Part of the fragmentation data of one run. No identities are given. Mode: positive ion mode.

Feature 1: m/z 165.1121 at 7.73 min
124.0868 999
107.0610 102
81.0408 79
148.0897 62

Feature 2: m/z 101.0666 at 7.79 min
93.0621 999
97.0278 828

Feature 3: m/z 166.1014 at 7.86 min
166.0991 999
124.0881 642
125.0714 108
125.0950 79
148.0894 67
151.0152 65
81.0380 54
150.0697 52
108.0661 39
149.0884 39
110.0257 33
107.0500 32
81.0197 30
123.0774 28
123.0938 28
80.9499 25
138.1019 23
137.0566 21
108.0123 20

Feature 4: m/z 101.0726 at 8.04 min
101.0720 999
83.0836 141
83.0734 77
89.0024 72
98.0046 57

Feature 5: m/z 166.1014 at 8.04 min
166.1005 999
124.0890 759
148.0867 196
125.0867 85
125.0714 60
107.0619 56
82.0256 42
149.0765 36
84.0455 26

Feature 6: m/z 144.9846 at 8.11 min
121.9681 999
85.0398 124
131.9625 115
123.9636 109
104.0449 91
127.0953 48

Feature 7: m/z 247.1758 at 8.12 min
124.0887 999
247.1735 92
188.9769 81
179.0020 67
148.0903 65
150.0569 65
135.9184 62
206.1458 62
135.9725 57
218.1564 51
221.9219 48
125.0877 43
200.8260 43

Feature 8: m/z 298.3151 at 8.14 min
298.3146 999
184.8934 120
90.9785 54
275.2644 35
177.0114 34
160.0937 32
265.1164 32
101.0592 31
191.1361 31
159.0834 30
88.0767 28
97.1062 26
280.0517 26
238.0254 24
258.1379 24
261.2129 23
231.0820 22

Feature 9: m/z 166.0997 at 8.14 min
166.0979 999
124.0887 867
125.0850 139
150.0684 84
149.0902 57
125.1054 47
123.0722 41
148.0815 39
150.1041 37
122.0929 32

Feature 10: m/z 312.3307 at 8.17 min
312.3264 999
270.2832 260
184.8913 250
310.1788 110
197.0819 88
228.0015 88
252.8750 81
296.1172 81
308.9116 81
189.1090 78
230.1291 75
268.3203 75
271.2848 71
152.0102 68
175.0114 68
270.2290 68
267.1589 62
295.1916 62
264.9693 58
115.0748 55
247.1636 52
253.1429 52

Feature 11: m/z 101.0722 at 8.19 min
101.0706 999
100.1154 140
100.0798 75
100.0639 46
100.0155 31

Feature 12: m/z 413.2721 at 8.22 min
413.2727 999
359.2573 77
301.1461 68
239.0598 64
411.3656 64
109.1015 62
147.9305 57
411.3509 57
335.2640 55
85.1073 49
349.1764 46
372.3212 46
397.3185 46
240.8503 44
148.9806 42
173.1140 42
176.0306 42
399.2312 42
191.1742 40
308.9113 40
226.1082 38
244.8291 38

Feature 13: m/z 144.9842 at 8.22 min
121.9673 999
144.9830 274
123.9619 101
131.9636 73
87.0201 70
126.0936 43

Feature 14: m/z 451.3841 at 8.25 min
451.3816 999
169.0357 156
449.2078 123
441.7992 74
448.3923 74
87.9759 69
447.7353 69
284.9189 66
413.2669 66
95.0848 64
441.7006 61
124.0857 59
435.2663 59
369.8326 56
138.1269 54
338.9054 54
449.3241 54
87.0462 51
237.0100 51
324.8117 49
370.9115 49
187.1125 46

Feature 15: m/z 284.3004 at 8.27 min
284.2975 999
214.1232 76
239.1262 73
80.9526 55
107.0874 49
83.0851 47
216.9282 47
260.8987 47
279.9128 47
281.8950 45
212.9921 43
95.0841 40
170.0330 40
240.0036 40
242.1250 38
282.1113 38
228.8984 36
238.8725 36
177.1643 35
211.2261 33
266.0544 33
266.2924 29

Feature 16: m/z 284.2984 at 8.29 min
284.3005 999
279.9156 116
202.1365 80
242.2867 65
168.0369 60
260.1461 60
80.9467 58
85.1024 56
90.9773 56
244.1126 56
269.1418 56
257.2685 48
216.0789 41
216.9238 39

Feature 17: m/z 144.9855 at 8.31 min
121.9684 999
144.9832 223
104.0471 180
131.9656 84
111.1117 51
85.0341 46
129.0308 43
135.9677 43
132.9680 40
123.9645 38

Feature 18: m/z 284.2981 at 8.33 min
284.3018 999
266.2874 135
123.0843 72
99.1099 70
122.0841 62
216.9250 62
228.8837 62
167.0757 57
233.9048 57
279.9195 57
98.0980 55
267.3059 55

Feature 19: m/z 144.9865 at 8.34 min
121.9670 999
144.9860 551
131.9497 107
117.9816 76

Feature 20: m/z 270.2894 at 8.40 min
230.1429 999
231.1293 516
100.1136 258
155.0809 234
147.0807 201
173.0873 185
230.9011 177
148.0894 169
227.1160 161
151.0101 153
184.8925 153
213.0182 153
149.0702 145
199.0834 145
168.8681 137

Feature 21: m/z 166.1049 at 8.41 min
124.0891 999
148.0914 53
149.0718 53
151.0136 39
107.0604 37

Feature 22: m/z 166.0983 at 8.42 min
166.1013 999
124.0883 559
125.0743 39
107.0640 38
121.0807 24
119.0065 21
81.0412 18
150.0717 17

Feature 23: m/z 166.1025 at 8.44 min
166.1015 999
124.0900 659
148.0901 67
83.0603 61
84.0465 42
123.0931 36
125.0713 35
107.0577 34
150.0690 30

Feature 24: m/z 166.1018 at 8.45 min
166.1010 999
124.0894 691
148.0895 131
125.0709 80
125.0885 50
107.0628 49
149.0954 38
123.0737 26

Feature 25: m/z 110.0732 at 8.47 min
110.0727 999
106.0163 328
88.0055 114
97.0091 96
97.1166 54

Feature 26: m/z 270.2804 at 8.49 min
270.2799 999
184.8881 84
85.1031 66
225.1121 62
230.1441 60
173.0846 58
102.0877 54
168.0368 54
148.0847 46
170.1220 40
250.7505 40
134.0672 34
242.1489 32

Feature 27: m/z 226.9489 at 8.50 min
90.9764 999
158.9642 199
140.0284 77
179.9817 77
143.9584 74
84.0800 67
125.0959 52
141.1028 52
165.1565 49

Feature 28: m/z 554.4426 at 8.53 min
551.3768 999
552.0316 401
551.6376 323
551.7050 190
552.7108 153
342.7799 119
551.5141 112
133.0886 109
302.8252 109
552.3688 107
387.7984 100
551.9666 97
554.4414 95
284.8105 87
340.8570 78
551.6002 78
220.2251 75
224.1050 75
235.1616 73
549.9110 73
234.1374 70
552.5473 70

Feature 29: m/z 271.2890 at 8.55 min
230.1391 999
149.1067 320
149.0748 233
229.1035 223
230.0966 223
256.2669 213
201.0761 194
231.1417 165
254.2376 165

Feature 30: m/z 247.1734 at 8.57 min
124.0869 999
206.1413 108
125.0869 89
165.1089 87
148.0848 78
176.1136 54
189.1145 53
202.0192 47
205.1261 37
90.9761 34
190.1289 34
192.1034 34
124.0325 32
135.0935 32
80.9466 30
107.9672 30

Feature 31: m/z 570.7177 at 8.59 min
570.7141 999
80.9461 354
342.7686 354
184.8902 333
226.9506 262
299.1386 248
425.3977 248
257.1276 241
348.9896 241
275.0936 227
385.7666 227
438.2972 220
568.3558 220
99.1121 213
409.7808 213
496.3297 205
567.4016 198
213.1099 191
271.1574 191
195.0951 184
427.0027 177
457.0900 177

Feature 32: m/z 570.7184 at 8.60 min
570.7188 999
175.1337 257
81.0304 153
568.3199 133
117.0882 124
305.8834 118
226.9536 107
233.1730 103
184.8927 96
567.3691 85
363.8865 83
282.2808 76
161.1071 74
568.5576 74
186.1189 68
195.9681 65
313.2014 65
448.2682 65
522.8481 65
525.7742 65
547.4377 65
567.2554 65

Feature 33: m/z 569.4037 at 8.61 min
117.0903 999
306.1847 844
184.8869 827
284.8814 792
267.1734 689
291.1586 655
424.7304 637
447.2878 637
226.8710 586
229.8104 586
430.9119 568
190.9122 551
273.1716 551
395.2110 551
566.5789 551
465.9974 534
124.8337 517
267.1431 517
567.3630 517
175.1281 500
327.2125 500
431.8789 482

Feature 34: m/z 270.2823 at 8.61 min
270.2827 999
230.1469 228
148.0860 136
123.0375 117
233.0349 76
197.0828 65
185.8879 60
184.8919 57
180.0182 46
239.1561 43

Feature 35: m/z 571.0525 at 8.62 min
571.0541 999
81.0318 172
175.1318 169
117.0905 101
302.7036 80
300.2851 75
563.3606 72
568.5537 66
216.9212 65
401.9574 60
186.1225 56
245.8918 54
359.9788 54
118.0948 51
185.1074 51
77.0248 47
117.0656 47
337.1134 47
568.4206 47
115.0747 45
302.1900 45
164.9141 44

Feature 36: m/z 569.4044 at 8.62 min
117.0883 999
186.1259 867
81.0321 834
273.1900 479
233.0266 462
233.1696 413
352.8068 396
200.9562 380
184.8904 363
226.9516 330
248.9771 314
162.9094 305
247.8292 264
350.2565 264
566.6236 264
492.2552 256
197.0741 248
235.0956 248
248.1630 248
565.2221 248
426.7638 239
99.0780 231

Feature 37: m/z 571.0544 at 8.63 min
571.0530 999
215.1439 126
244.1661 105
186.1212 94
117.0894 75
184.8898 73
157.1027 68
81.0276 66
99.0796 54
268.1746 54
371.2495 54
291.2222 50
563.4079 49
80.9467 48
554.3660 47
216.9223 45
245.1803 45
247.8242 43
255.1471 42
568.4638 42
407.0994 40
200.9577 38

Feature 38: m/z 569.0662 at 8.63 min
117.0920 999
226.9545 987
244.1643 951
282.2757 879
99.0774 818
273.1920 770
215.1482 734
247.8323 686
163.9145 590
331.2140 577
186.1223 566
175.1341 541
351.7274 541
233.1617 481
567.3526 469
158.9625 445
221.0462 445
299.7283 433
247.7940 421
81.0291 409
524.6279 397
132.9856 385

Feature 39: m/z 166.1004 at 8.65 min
166.0987 999
124.0867 602
125.0874 62
107.0535 61
126.0637 29
84.0471 27
126.0781 27
107.0819 26
148.0808 21
149.0741 21
84.0623 20
83.0609 18
121.0773 18

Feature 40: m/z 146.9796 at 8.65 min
123.9647 999
133.9596 173
123.9463 142
104.0436 139
146.9784 123
132.9632 79
87.0119 77
123.9876 77
125.9672 73
124.9599 64
130.0846 60
130.0629 52
132.0597 48
121.9650 37
130.0220 31

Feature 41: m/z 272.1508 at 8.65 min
272.1509 999
270.2822 684
230.1368 644
125.0707 116
231.1239 93
135.0035 90
149.0230 86
124.0872 76
148.0873 70
237.1196 53

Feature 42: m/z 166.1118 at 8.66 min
124.0862 999
125.0901 90
125.0699 83
148.0877 83
150.0662 75
84.0427 50
151.0707 44
127.0530 40
149.0740 30

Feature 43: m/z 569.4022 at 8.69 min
117.0925 999
81.0327 837
186.1143 700
282.2784 615
175.1383 546
362.9142 546
389.2552 452
429.2777 384
244.1692 376
562.0375 376
418.1977 350
566.5627 350
352.8020 341
467.3130 341
563.3744 341
317.8699 333
215.1542 324
491.0155 324
424.7260 316
567.8812 316
269.8607 307
480.2649 307

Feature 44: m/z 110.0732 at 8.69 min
110.0714 999
106.0141 487
97.0109 329
82.0667 101
88.0038 82

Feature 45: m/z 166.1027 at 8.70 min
124.0866 999
148.0885 71
149.0904 65
125.0702 53
125.0852 49

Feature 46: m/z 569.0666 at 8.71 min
81.0299 999
305.8799 885
117.0934 818
244.1729 749
310.3161 749
226.9472 568
90.9757 556
567.3715 500
362.9304 488
186.1307 477
300.2969 465
409.2688 454
313.2041 420
500.6020 420
294.9407 409
247.8322 397
232.9983 386
569.0744 386
286.9637 375
491.2337 375
153.0500 352
273.2005 352

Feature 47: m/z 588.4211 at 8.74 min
267.1784 999
233.1792 711
332.8717 643
438.2880 525
410.2757 508
494.9059 491
184.8853 474
275.9254 457
585.4578 457
585.4853 457
157.1042 440
90.9756 423
230.0387 423
302.6832 423
368.7575 423
107.9675 406
115.0896 406
190.0186 406
215.0688 406
280.0462 406
282.2718 406
284.8089 406

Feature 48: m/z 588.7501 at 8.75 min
184.8879 999
273.1998 520
585.4302 428
564.5995 397
186.1234 387
117.0886 367
348.7899 347
255.1518 337
80.9445 306
386.8892 306
81.0295 296
389.3533 285
511.4025 285
305.1772 275
473.4373 275
371.6996 255
375.9211 255
553.3475 255
315.8829 245
405.0096 245
233.0283 234
291.2146 234

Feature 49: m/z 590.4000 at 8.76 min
590.4022 999
587.5508 730
588.5532 471
117.0889 151
310.3150 136
184.8946 105
186.1284 105
81.0313 101
588.3793 96
158.9646 93
587.3521 86
363.8758 71
233.1735 70
215.1329 67
282.2052 59
527.2330 58
190.9087 56
216.9208 56
566.9947 56
115.0757 55
456.7898 55
90.9731 53

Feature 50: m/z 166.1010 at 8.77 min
166.0977 999
124.0859 805
84.0434 78
125.0703 66
149.0827 36
109.0710 31
148.0865 27
108.0658 26

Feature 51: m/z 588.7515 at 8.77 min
117.0894 999
525.0548 772
195.9676 605
414.9295 575
171.0382 545
565.4131 530
115.0728 484
310.8307 484
358.8672 484
487.4579 484
578.9206 484
186.1294 454
247.8302 454
331.2019 454
583.3347 454
214.1429 439
473.7670 439
582.7358 439
87.0429 424
157.1015 424
582.9542 424
458.3171 409

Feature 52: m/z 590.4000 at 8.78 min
590.4014 999
587.5505 556
588.5543 199
186.1249 168
117.0900 156
273.1834 104
115.0752 85
184.8904 70
175.1295 66
81.0285 57
588.4591 48
587.4501 46
195.9713 44
215.1447 43
588.5048 40
352.2566 36
429.2882 36
204.1549 32
148.9320 31
284.9110 31
487.3145 30
234.1782 29

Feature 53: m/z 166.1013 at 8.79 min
166.0977 999
124.0868 913
125.0889 70
148.0860 55
160.7990 43
83.0605 35
125.0730 30

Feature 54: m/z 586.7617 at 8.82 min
215.1466 999
175.1331 969
186.1247 903
184.8913 696
244.1727 681
247.8307 614
302.2133 488
117.0932 481
226.9500 414
429.7822 407
81.0299 400
267.1764 363
233.1769 355
157.1097 311
235.9638 296
409.2644 296
447.2949 296
185.1151 289
575.3991 281

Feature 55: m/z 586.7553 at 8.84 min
186.1270 999
81.0309 942
117.0906 773
175.1309 754
215.1483 609
244.1683 509
313.2068 496
583.3779 446
286.8632 421
233.1742 396
447.2936 390
389.2484 352
302.2064 327
99.0740 320
493.8538 320
554.3663 302
255.1563 289
267.1744 289

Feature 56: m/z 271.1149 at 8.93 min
230.1402 999
172.0891 628
184.8902 577
231.1401 381
134.9987 340
185.1021 309
149.0682 278
229.1550 247
142.9560 237
225.2258 227
243.1292 227
90.9757 216
189.1170 196
148.0909 185
189.0588 185
148.0651 165
268.9969 165

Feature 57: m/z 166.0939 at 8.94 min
166.0974 999
124.0865 697
148.0886 114
125.0717 110
83.0574 45
80.9481 43
81.0428 29
107.0579 27
84.0465 27
149.0747 25

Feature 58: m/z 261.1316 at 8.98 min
261.1298 999
259.1205 122
90.9725 102
179.1075 92
219.1234 78
225.1504 71

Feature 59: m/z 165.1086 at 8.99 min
124.0875 999
148.0888 154
125.0898 103
107.0623 94
148.0087 62
83.0584 53
84.0436 38
147.0949 38
141.9798 31

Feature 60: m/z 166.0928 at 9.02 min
124.0869 999
125.0739 126
107.0605 110
148.0850 106
81.0442 48
122.0830 35
109.0458 32

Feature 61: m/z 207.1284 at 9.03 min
165.1115 999
166.0980 675
148.0827 542
80.9478 331
166.1206 331
125.0915 291
204.1600 212
109.0771 192
124.0821 185
150.0669 185
139.0880 152
147.0913 146
150.0440 146
149.0401 126
165.0896 126
178.1183 119
191.0836 112
146.0885 106

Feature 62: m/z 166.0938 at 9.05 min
124.0871 999
125.0717 74
125.0840 73
148.0935 67
123.0889 45
85.0349 41
107.0567 38

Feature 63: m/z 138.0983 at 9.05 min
138.1015 999
122.0609 86
121.0802 80
112.0746 64
121.0386 55
123.0673 55
116.9711 44

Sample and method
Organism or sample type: Homo sapiens
Instrument: impact
Extract: ethanol-water (9:1)
Material: feces
Clinical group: healthy
Time: day 24
Method: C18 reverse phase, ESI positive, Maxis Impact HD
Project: Malawi Legume Study
